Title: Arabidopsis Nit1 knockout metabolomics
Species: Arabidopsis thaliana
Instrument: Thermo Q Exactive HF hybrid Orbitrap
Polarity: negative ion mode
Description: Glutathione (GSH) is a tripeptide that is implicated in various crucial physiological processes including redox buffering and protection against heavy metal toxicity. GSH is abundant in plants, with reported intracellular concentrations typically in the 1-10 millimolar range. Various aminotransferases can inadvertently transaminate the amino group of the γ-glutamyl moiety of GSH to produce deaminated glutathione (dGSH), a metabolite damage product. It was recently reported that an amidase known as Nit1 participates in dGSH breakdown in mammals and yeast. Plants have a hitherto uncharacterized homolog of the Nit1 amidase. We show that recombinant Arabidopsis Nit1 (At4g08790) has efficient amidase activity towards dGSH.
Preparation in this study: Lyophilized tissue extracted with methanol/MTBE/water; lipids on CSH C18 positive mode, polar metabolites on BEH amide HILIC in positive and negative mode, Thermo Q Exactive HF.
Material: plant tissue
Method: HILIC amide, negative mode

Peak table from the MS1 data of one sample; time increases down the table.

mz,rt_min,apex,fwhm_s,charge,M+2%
89.013,0.94,5.0e5,2,-,-
140.024,0.94,4.8e5,2,-,-
425.364,0.94,4.5e5,2,-,-
115.029,0.94,4.4e5,2,-,-
153.868,0.94,3.4e5,7,-,-
117.045,0.94,2.9e5,3,-,-
205.839,0.94,2.4e5,4,-,-
411.348,0.94,2.3e5,2,-,-
138.019,0.94,2.2e5,2,-,-
130.040,0.95,3.7e6,2,1,-
164.046,0.95,3.1e6,2,1,-
239.060,0.95,1.3e6,2,-,-
132.867,0.95,7.3e5,5,-,-
397.333,0.95,4.0e5,2,-,-
444.106,0.95,4.0e5,2,-,-
225.967,0.95,3.6e5,2,-,-
133.013,0.95,3.4e5,11,-,-
446.103,0.95,3.4e5,1,-,-
223.028,0.95,3.2e5,2,-,-
239.129,0.95,3.0e5,2,-,-
130.998,0.95,5.3e5,3,-,-
226.996,0.95,4.7e5,5,-,-
369.301,0.95,3.4e5,2,1,-
283.264,0.95,3.0e5,2,1,-
383.317,0.95,2.8e5,2,-,-
314.130,0.95,2.3e5,2,-,-
136.862,0.95,2.1e5,4,-,-
107.024,0.96,2.4e6,2,1,-
155.061,0.96,1.2e6,2,1,-
231.932,0.96,1.0e6,7,-,-
134.864,0.96,4.6e5,4,-,-
187.941,0.96,3.3e5,7,-,-
416.075,0.96,2.1e5,2,-,-
421.227,0.97,1.6e6,2,1,-
160.841,0.97,9.5e5,7,-,-
162.838,0.97,8.5e5,7,-,-
191.019,0.97,4.8e5,6,1,-
252.124,0.97,3.6e5,2,-,-
393.278,0.97,3.0e5,2,-,-
164.835,0.97,2.7e5,7,-,-
